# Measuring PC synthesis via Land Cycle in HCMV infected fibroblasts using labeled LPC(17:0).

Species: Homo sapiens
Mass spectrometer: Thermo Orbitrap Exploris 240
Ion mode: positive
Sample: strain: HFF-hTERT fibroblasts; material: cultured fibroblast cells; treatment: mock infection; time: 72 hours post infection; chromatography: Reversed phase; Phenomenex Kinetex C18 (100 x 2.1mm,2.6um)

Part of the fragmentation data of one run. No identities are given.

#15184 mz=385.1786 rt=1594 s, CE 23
(385.178 100)
(139.828 10)
(88.968 9)
(203.071 9)
(122.958 8)

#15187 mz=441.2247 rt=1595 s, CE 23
(441.224 100)
(129.984 1)
(56.918 1)
(66.947 1)

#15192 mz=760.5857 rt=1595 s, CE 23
(299.062 100)
(505.106 65)
(431.085 63)
(300.061 60)
(301.059 60)
(281.052 41)
(359.030 41)
(429.089 36)
(355.070 32)
(430.090 30)
(357.068 28)
(417.034 26)
(361.027 25)
(149.045 24)
(506.108 23)
(133.086 21)
(416.038 19)
(503.110 19)
(184.073 18)
(415.038 17)
(356.070 17)
(283.049 17)
(360.029 15)
(89.127 15)
(239.096 14)
(373.217 14)
(241.092 14)
(88.978 13)

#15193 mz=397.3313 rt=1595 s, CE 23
(397.328 100)
(116.088 19)
(242.260 19)
(201.896 19)
(320.704 18)
(64.914 17)

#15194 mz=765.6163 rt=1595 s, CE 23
(184.073 100)
(326.785 43)
(598.283 37)
(155.123 35)
(406.665 34)
(117.040 34)
(462.842 33)
(762.348 32)
(673.778 31)
(486.024 30)
(135.844 30)
(185.822 29)

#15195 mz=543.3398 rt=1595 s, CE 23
(193.101 100)
(133.086 89)
(267.159 89)
(101.964 88)
(423.370 88)
(105.070 82)
(76.074 82)
(473.684 81)
(59.040 79)
(194.002 79)
(205.197 78)
(61.989 76)
(205.869 70)

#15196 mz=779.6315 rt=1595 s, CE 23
(184.073 100)
(779.634 23)
(522.407 23)
(304.298 20)
(189.214 19)
(243.784 19)

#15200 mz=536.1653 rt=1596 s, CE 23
(299.062 100)
(281.051 41)
(503.108 30)
(415.036 25)
(501.699 23)
(69.022 23)
(411.841 22)
(421.797 21)

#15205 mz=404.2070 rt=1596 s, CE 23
(93.352 100)
(217.316 96)
(388.519 92)
(108.611 92)
(282.988 86)
(62.730 85)
(74.925 84)
(130.004 82)

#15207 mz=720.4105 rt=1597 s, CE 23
(140.838 100)
(176.077 97)
(338.898 97)
(198.856 97)
(713.576 95)
(270.339 93)
(237.815 87)
(245.306 83)

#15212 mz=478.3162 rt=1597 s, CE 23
(181.993 100)
(209.910 90)
(409.731 89)
(375.081 87)
(179.066 78)

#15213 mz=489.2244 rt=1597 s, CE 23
(489.225 100)
(400.985 2)
(255.186 2)
(58.018 2)

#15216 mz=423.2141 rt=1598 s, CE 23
(423.214 100)
(133.086 2)
(89.060 2)
(154.837 2)
(160.182 2)
(144.961 2)
(70.942 1)
(67.070 1)
(326.060 1)
(321.022 1)

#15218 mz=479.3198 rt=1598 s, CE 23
(392.792 100)
(295.842 79)

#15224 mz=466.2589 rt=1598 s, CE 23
(141.413 100)
(427.078 96)
(108.044 86)
(53.693 85)

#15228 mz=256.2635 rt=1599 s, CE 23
(256.263 100)

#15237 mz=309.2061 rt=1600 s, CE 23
(309.204 100)
(186.187 78)
(177.814 74)
(63.021 73)
(50.927 72)
(131.827 61)

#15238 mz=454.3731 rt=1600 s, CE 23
(437.346 100)
(367.315 57)
(72.944 55)

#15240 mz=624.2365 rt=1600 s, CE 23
(295.103 100)
(413.837 58)
(118.982 57)
(218.848 54)
(423.220 54)
(304.783 48)
(74.935 48)
(70.974 45)
(75.041 42)

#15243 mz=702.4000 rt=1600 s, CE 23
(133.086 100)
(503.304 76)
(89.060 60)
(177.112 60)
(275.215 40)
(475.845 36)
(184.220 34)
(433.008 33)
(198.241 33)
(124.065 29)

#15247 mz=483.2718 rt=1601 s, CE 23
(467.358 100)
(133.086 98)
(89.060 47)
(327.201 34)
(412.042 29)
(230.792 29)
(169.939 26)
(112.049 25)

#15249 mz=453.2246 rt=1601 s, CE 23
(453.224 100)
(385.178 15)
(256.196 9)
(102.097 8)
(228.961 8)
(155.037 7)

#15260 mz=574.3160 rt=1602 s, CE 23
(105.070 100)
(299.164 68)
(150.998 67)
(73.990 56)
(149.129 56)
(152.083 55)

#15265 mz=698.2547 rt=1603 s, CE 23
(369.122 100)
(239.095 96)
(295.104 83)
(80.948 46)
(221.085 46)
(79.873 43)
(113.955 39)
(89.058 36)
(288.362 36)
(228.243 35)
(295.720 35)
(367.120 34)
(198.902 34)
(319.782 34)
(359.927 34)
(311.119 33)

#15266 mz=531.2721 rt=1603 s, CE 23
(531.271 100)
(202.066 7)
(67.932 4)
(335.087 4)
(168.025 4)

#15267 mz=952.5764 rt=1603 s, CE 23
(133.086 100)
(202.089 83)
(105.070 68)
(125.132 44)
(402.849 39)

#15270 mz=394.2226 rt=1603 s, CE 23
(202.065 100)
(209.117 91)
(170.997 67)

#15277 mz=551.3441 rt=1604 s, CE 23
(105.070 100)
(483.275 73)
(88.978 72)
(437.124 70)
(79.989 66)
(241.007 60)
(86.999 59)
(210.257 57)

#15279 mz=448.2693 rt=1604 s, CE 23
(136.981 100)
(88.058 100)
(86.882 90)
(56.057 89)
(50.028 77)

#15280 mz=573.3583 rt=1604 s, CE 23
(105.070 100)
(93.884 56)
(89.060 54)
(61.896 49)
(195.147 46)
(534.408 45)
(133.903 44)

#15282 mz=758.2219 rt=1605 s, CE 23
(299.062 100)
(429.089 66)
(355.070 55)
(503.108 52)
(359.028 43)
(415.036 41)
(281.051 32)
(239.095 21)
(167.056 17)
(221.085 14)
(149.045 14)
(341.019 12)
(225.043 12)
(758.226 9)
(184.073 6)
(176.105 5)
(153.988 5)
(630.167 5)
(471.778 5)
(142.007 5)
(410.432 4)
(463.728 4)
(542.624 4)
(92.003 4)
(587.197 4)
(378.069 4)
(436.028 4)
(457.154 4)

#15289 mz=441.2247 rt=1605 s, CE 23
(441.224 100)
(210.251 2)
(405.481 2)
(282.690 2)
(398.296 1)
(192.859 1)

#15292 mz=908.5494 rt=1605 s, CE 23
(133.086 100)
(632.459 69)
(477.278 67)
(451.097 65)
(430.091 64)
(260.794 60)
(105.070 59)
(433.319 58)
(415.438 55)
(252.231 54)
(324.820 53)
(380.200 53)
(329.190 50)
(180.841 49)

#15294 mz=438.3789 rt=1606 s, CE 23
(403.685 100)
(431.328 98)
(239.150 95)
(433.108 87)
(426.063 84)

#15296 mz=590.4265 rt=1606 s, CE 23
(133.086 100)
(566.334 71)
(132.035 66)
(476.790 62)
(550.787 58)
(118.935 55)

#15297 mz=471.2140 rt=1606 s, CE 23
(471.214 100)
(72.029 6)
(105.262 5)
(264.518 5)
(124.420 5)
(99.633 5)
(61.373 5)
(205.828 5)
(103.771 5)
(64.732 4)

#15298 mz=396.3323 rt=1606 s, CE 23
(378.334 100)
(134.117 67)
(106.925 53)
(162.820 46)
(374.241 42)
(202.145 41)

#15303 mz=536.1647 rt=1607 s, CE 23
(299.062 100)
(415.037 67)
(503.107 53)
(380.757 30)
(281.051 29)
(386.325 28)
(67.889 28)
(111.892 24)

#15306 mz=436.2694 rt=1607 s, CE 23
(287.906 100)
(255.214 95)
(201.904 91)
(195.112 90)
(65.895 87)
(218.186 80)

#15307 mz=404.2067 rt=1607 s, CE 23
(159.783 100)
(96.521 86)
(175.224 81)
(56.322 80)
(117.492 78)
(63.314 78)
(163.910 76)
(52.339 76)
(124.588 69)

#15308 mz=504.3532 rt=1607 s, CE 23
(416.038 100)
(202.066 86)
(299.063 77)
(85.069 44)
(138.160 44)
(149.045 42)
(60.007 42)
(396.464 41)
(337.249 40)
(282.053 39)
(62.025 38)
(61.029 35)

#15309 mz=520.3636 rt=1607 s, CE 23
(190.156 100)
(471.713 98)
(88.978 95)

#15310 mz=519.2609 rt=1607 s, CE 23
(519.261 100)
(299.062 6)
(499.684 4)
(80.879 3)
(223.941 3)
(224.850 3)
(250.739 3)
(205.117 3)

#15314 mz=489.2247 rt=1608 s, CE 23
(489.226 100)
(418.995 3)
(212.875 3)
(112.102 3)
(77.872 3)
(81.990 3)
(64.999 3)
(351.267 3)
(61.903 2)
(67.055 2)

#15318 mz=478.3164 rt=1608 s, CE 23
(337.197 100)
(96.952 97)
(441.043 91)
(166.825 88)
(305.795 87)
(229.860 86)
(119.091 85)
(456.105 83)
(436.056 82)

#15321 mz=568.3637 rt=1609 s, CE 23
(393.156 100)
(281.149 83)
(349.217 83)
(282.756 78)
(156.064 77)
(77.060 77)
(345.005 71)
(158.082 69)
(368.051 68)

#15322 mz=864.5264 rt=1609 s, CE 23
(133.086 100)
(105.070 67)
(329.190 57)
(171.904 48)
(177.112 44)
(428.209 43)
(133.994 36)
(665.469 36)
(408.420 36)
(212.976 35)
(109.931 35)
(726.674 33)
(387.176 32)
(639.159 31)

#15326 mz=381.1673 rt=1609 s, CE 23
(381.167 100)
(238.873 2)
(88.860 2)
(86.940 2)

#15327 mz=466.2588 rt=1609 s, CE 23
(202.089 100)
(411.159 50)
(58.990 47)
(135.834 46)
(81.872 46)
(88.978 45)
(110.024 44)

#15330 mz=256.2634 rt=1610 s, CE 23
(256.263 100)

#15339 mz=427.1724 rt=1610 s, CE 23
(427.172 100)
(344.689 5)
(226.778 5)
(189.215 5)
